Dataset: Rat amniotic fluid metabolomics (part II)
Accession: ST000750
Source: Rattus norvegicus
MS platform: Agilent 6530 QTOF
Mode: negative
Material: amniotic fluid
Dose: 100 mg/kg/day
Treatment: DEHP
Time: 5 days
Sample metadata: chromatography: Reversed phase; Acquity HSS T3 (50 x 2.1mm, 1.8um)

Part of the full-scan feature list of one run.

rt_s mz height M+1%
731 136.863 1.0e3 -
731 255.822 1.2e3 -
732 230.956 1.1e3 -
732 255.112 1.0e3 -
735 272.149 2.4e3 25
735 255.821 1.1e3 -
736 219.847 1.1e3 -
737 214.144 2.7e3 18
737 256.953 1.0e3 -
740 239.901 9.4e2 -
741 235.925 1.5e3 -
741 215.868 1.1e3 -
743 130.954 1.8e3 -
743 207.931 1.7e3 -
743 197.023 9.6e2 -
749 113.989 9.7e2 -
749 130.951 1.6e3 -
749 300.903 1.1e3 -
750 145.929 9.2e2 -
751 146.937 1.1e3 -
751 267.849 1.0e3 -
753 190.928 1.8e3 -
754 219.848 1.0e3 -
756 129.975 9.9e2 -
757 257.819 1.3e3 -
759 152.979 1.1e3 -
760 207.836 1.3e3 -
761 215.869 1.2e3 -
762 130.951 1.9e3 -
767 136.862 9.1e2 -
768 713.472 9.7e2 -
770 173.118 2.6e3 -
771 230.955 1.3e3 -
772 501.140 9.1e2 -
773 92.928 1.1e3 -
774 152.978 1.1e3 -
774 238.931 1.0e3 -
775 503.140 1.1e3 -
775 501.143 1.0e3 -
778 130.950 2.1e3 -
778 238.931 1.0e3 -
778 144.924 1.2e3 -
780 331.155 1.6e3 -
781 146.938 1.1e3 -
781 239.903 1.1e3 -
782 201.112 1.4e3 -
782 265.853 1.1e3 -
782 300.904 1.0e3 -
783 130.952 1.9e3 -
783 269.044 1.2e3 -
783 316.947 9.7e2 -
786 585.209 1.2e3 -
787 575.179 2.4e3 32
788 175.959 1.2e3 -
789 130.953 2.0e3 -
790 144.928 1.1e3 -
791 170.943 1.1e3 -
791 209.114 9.3e2 -
792 178.975 1.8e3 -
793 239.903 1.1e3 -
794 230.955 1.2e3 -
795 190.936 1.4e3 -
798 188.950 1.0e3 -
800 269.174 1.0e3 -
801 94.926 1.0e3 -
802 223.097 3.5e3 -
804 256.953 1.1e3 -
804 265.854 1.1e3 -
805 130.949 2.5e3 -
807 219.847 1.3e3 -
809 215.871 1.1e3 -
812 345.146 2.0e3 21
813 221.843 9.3e2 -
815 185.117 1.3e3 -
820 178.975 2.0e3 -
821 255.822 1.2e3 -
821 300.902 1.2e3 -
822 175.958 1.5e3 -
824 146.940 9.6e2 -
832 265.851 1.4e3 -
833 219.848 1.2e3 -
834 146.940 1.1e3 -
835 239.905 1.1e3 -
836 239.902 1.2e3 -
838 255.822 1.3e3 -
838 170.943 9.8e2 -
838 256.956 9.4e2 -
838 136.864 9.3e2 -
838 173.926 9.1e2 -
839 381.122 2.6e3 27
839 345.145 1.9e3 -
839 146.937 1.2e3 -
840 178.973 1.6e3 -
841 235.925 1.5e3 -
842 372.901 1.2e3 -
844 217.863 1.0e3 -
844 313.120 2.8e3 18
845 221.844 9.9e2 -
845 170.870 1.1e3 -
848 217.865 9.7e2 -
849 300.901 1.2e3 -
853 228.160 3.6e3 15
853 251.126 9.6e2 -
854 379.168 4.4e3 25
854 389.197 3.6e3 23
855 146.937 1.2e3 -
855 267.030 1.0e3 -
858 173.118 1.2e3 -
859 265.854 1.1e3 -
861 119.946 9.7e2 -
861 255.824 1.2e3 -
862 238.929 9.9e2 -
863 205.840 1.6e3 -
866 347.186 1.6e3 -
867 238.931 1.0e3 -
867 279.864 9.6e2 -
869 313.119 2.6e3 29
870 258.172 9.8e2 -
870 131.946 9.7e2 -
870 280.167 1.6e3 -
870 221.843 1.1e3 -
870 217.865 1.0e3 -
871 219.847 1.5e3 -
872 500.048 1.3e3 44
872 115.040 1.4e3 -
873 293.139 4.1e3 25
873 438.177 1.3e3 -
873 413.333 9.5e2 -
874 235.925 1.4e3 -
875 347.150 9.5e2 -
877 225.149 2.5e3 -
881 257.819 1.6e3 -
881 267.848 1.1e3 -
881 249.149 9.8e2 -
882 359.110 1.2e3 -
882 187.872 9.3e2 -
886 178.974 1.8e3 -
889 146.940 1.2e3 -
889 209.080 9.1e2 -
890 239.903 1.2e3 -
893 346.234 1.3e3 28
893 336.205 3.2e3 16
894 230.955 1.2e3 -
895 215.130 1.2e3 -
897 215.127 1.5e3 -
897 233.861 9.4e2 -
898 316.947 1.0e3 -
898 134.890 1.1e3 -
899 251.097 1.2e3 -
899 146.935 1.1e3 -
900 255.822 1.6e3 -
900 440.887 9.9e2 -
901 170.871 1.1e3 -
903 217.865 1.1e3 -
903 305.160 1.1e3 -
903 207.931 1.8e3 -
904 413.157 9.4e2 -
906 357.093 9.8e2 -
906 351.079 9.6e2 -
907 289.105 2.6e3 21
908 187.133 1.4e3 -
908 163.897 1.1e3 -
908 351.075 1.0e3 -
909 232.915 1.9e3 -
910 265.849 1.2e3 -
911 217.867 9.5e2 -
912 372.903 9.9e2 -
915 267.848 1.3e3 -
917 207.836 1.8e3 -
918 134.866 2.3e3 -
918 199.133 1.6e3 -
919 255.821 1.5e3 -
919 233.864 1.0e3 -
920 129.936 9.3e2 -
921 277.144 3.8e3 16
921 134.864 1.9e3 -
921 323.150 1.5e3 -
921 146.936 1.1e3 -
922 251.093 4.0e3 -
922 257.818 1.3e3 -
923 207.101 1.4e3 -
923 329.138 1.2e3 -
923 134.890 1.1e3 -
925 252.099 9.5e2 -
926 265.851 1.6e3 -
927 134.868 2.1e3 -
927 361.129 1.4e3 29
927 221.843 1.1e3 -
927 173.117 1.1e3 -
927 193.087 1.1e3 -
928 381.184 4.6e3 28
928 313.119 1.2e3 -
928 267.848 1.2e3 -
929 512.269 1.7e3 40
930 146.939 1.1e3 -
930 117.929 1.0e3 -
931 152.979 1.3e3 -
933 249.113 2.0e3 21
933 255.824 1.3e3 -
934 154.976 9.9e2 -
935 363.182 1.0e3 -
935 372.901 1.4e3 -
936 217.865 1.2e3 -
936 279.864 9.1e2 -
938 192.928 1.0e3 -
939 134.891 1.3e3 -
939 170.943 1.0e3 -
940 313.119 2.2e3 -
940 134.865 2.1e3 -
941 582.271 9.8e2 -
941 172.867 9.3e2 -
942 178.973 1.8e3 -
945 313.122 1.1e3 -
945 211.917 1.1e3 -
945 230.955 1.2e3 -
946 239.903 9.8e2 -
946 134.889 1.2e3 -
947 201.888 9.8e2 -
948 329.101 3.3e3 25
949 279.866 1.0e3 -
951 278.152 3.9e3 17
951 300.134 2.1e3 -
952 372.133 1.8e3 -
952 982.983 9.7e2 37
952 378.151 1.7e3 -
953 512.268 4.4e3 31
953 293.139 2.9e3 21
953 134.891 1.2e3 -
953 331.155 3.2e3 30
956 253.144 9.2e2 -
956 190.928 2.0e3 -
958 233.862 1.0e3 -
959 223.132 1.1e3 -
965 215.867 1.3e3 -
965 239.903 1.1e3 -
965 316.946 9.5e2 -
966 232.915 2.0e3 -
969 129.936 1.1e3 -
969 265.851 1.6e3 -
970 304.213 2.8e3 20
971 215.869 1.7e3 -
971 207.932 1.5e3 -
971 290.196 1.0e3 -
971 235.860 1.0e3 -
971 255.822 1.6e3 -
971 267.848 1.2e3 -
972 219.847 1.6e3 -
972 173.926 1.2e3 -
972 279.867 1.1e3 -
973 267.159 1.5e3 -
974 967.005 1.4e3 -
975 300.902 1.4e3 -
976 113.991 1.1e3 -
976 221.843 1.2e3 -
977 230.955 1.1e3 -
977 224.062 1.1e3 -
979 178.971 1.5e3 -
981 267.112 9.9e2 -
988 238.930 1.0e3 -
990 207.931 1.5e3 -
990 178.969 1.2e3 -
991 180.973 3.5e3 -
991 233.864 1.1e3 -
992 134.891 1.4e3 -
992 129.974 9.8e2 -
994 267.848 1.5e3 -
996 267.115 1.8e3 -
996 219.846 1.5e3 -
996 235.924 1.4e3 -
997 131.945 1.1e3 -
999 178.974 1.4e3 -
1001 178.970 1.2e3 -
1002 233.861 9.5e2 -
1005 230.957 9.9e2 -
1006 146.936 1.3e3 -
1008 180.900 9.1e2 -
1010 219.847 1.5e3 -
1010 447.216 1.2e3 -
1011 230.955 1.2e3 -
1012 221.946 3.2e3 -
1016 207.932 1.5e3 -
1016 173.926 1.1e3 -
1017 239.129 2.4e3 -
1017 279.869 1.2e3 -
1018 255.823 1.3e3 -
1018 217.865 1.1e3 -
1018 431.229 1.0e3 -
1019 201.149 1.3e3 -
1019 170.943 9.3e2 -
1020 957.970 1.1e3 -
1020 265.851 1.5e3 -
1021 187.874 1.2e3 -
1023 233.863 1.1e3 -
1025 134.865 2.1e3 -
1025 173.926 1.2e3 -
1026 178.971 1.7e3 -
1026 215.164 1.3e3 -
1026 239.906 9.2e2 -
1028 238.931 1.2e3 -
1029 207.933 1.2e3 -
1030 347.186 1.8e3 -
1030 429.126 1.1e3 -
1031 439.152 1.1e3 -
1031 281.863 9.2e2 -
1031 306.918 9.3e2 -
1031 173.925 9.2e2 -
1032 255.079 2.6e3 -
1032 230.954 1.0e3 -
1034 368.889 9.3e2 -
1035 207.931 1.4e3 -
1035 235.925 1.2e3 -
1035 233.861 9.5e2 -
1037 190.929 1.7e3 -
1037 219.846 1.3e3 -
1037 173.928 1.0e3 -
1038 146.936 1.5e3 -
1039 217.865 1.2e3 -
1039 377.158 1.7e3 -
1039 267.851 1.1e3 -
1040 420.250 2.6e3 27
1040 410.219 1.1e3 -
1040 410.224 1.1e3 -
1040 136.862 9.3e2 -
1041 249.149 2.1e3 25
1042 233.862 1.2e3 -
1042 503.159 1.1e3 -
1042 235.923 1.1e3 -
1042 513.190 1.0e3 -
1043 194.081 1.4e3 -
1044 192.928 9.1e2 -
1045 255.822 1.4e3 -
1045 239.902 1.0e3 -
1047 224.062 1.3e3 -
1049 146.935 1.4e3 -
1049 265.850 1.5e3 -
1051 439.152 1.5e3 -
1051 429.124 1.3e3 31
1052 541.339 1.6e3 37
1053 531.309 1.1e3 33
1054 300.900 1.1e3 -
1055 235.923 1.0e3 -
1057 113.988 1.1e3 -
1059 257.819 1.3e3 -
1059 170.942 9.1e2 -
1059 496.273 1.4e3 -
1059 235.926 9.5e2 -
1060 146.936 1.1e3 -
1061 129.974 1.0e3 -
1062 239.903 1.1e3 -
1062 361.163 1.5e3 -
1063 215.032 9.1e2 -
1064 498.289 2.2e3 -
1065 257.821 1.2e3 -
1066 219.847 1.6e3 -
1066 173.926 1.4e3 -
1066 154.986 1.0e3 -
1068 134.891 1.7e3 -
1068 234.912 9.1e2 -
1068 316.947 9.1e2 -
1071 152.979 1.3e3 -
1071 178.971 1.3e3 -
1071 281.862 9.5e2 -
1072 154.987 1.1e3 -
1073 132.947 9.1e2 -
1075 267.848 1.2e3 -
1076 154.973 9.6e2 -
1077 219.848 1.5e3 -
1077 187.874 1.1e3 -
1078 280.621 1.1e3 -
1078 525.342 1.8e3 40
1078 128.953 1.1e3 -
1078 269.840 1.0e3 -
1079 215.165 1.5e3 -
1079 515.311 1.1e3 44
1079 243.161 1.9e3 -
1081 300.902 1.2e3 -
1081 232.915 2.1e3 -
1082 221.843 1.3e3 -
1083 309.171 1.1e3 -
1083 230.955 1.1e3 -
1083 239.904 9.8e2 -
1084 178.968 1.2e3 -
1085 207.933 1.4e3 -
1086 175.959 1.2e3 -
1088 267.849 1.3e3 -
1088 178.969 1.0e3 -
1090 134.891 2.0e3 -
1090 119.945 9.1e2 -
1091 119.908 1.5e3 -
1091 300.902 1.2e3 -
1091 136.892 9.4e2 -
1092 203.886 9.9e2 -
1092 178.964 9.3e2 -
1093 257.819 1.7e3 -
1094 531.308 2.5e3 35
1094 279.866 1.3e3 -
1094 281.863 1.1e3 -
1095 224.061 1.3e3 -
1095 187.874 9.4e2 -
1097 217.866 1.3e3 -
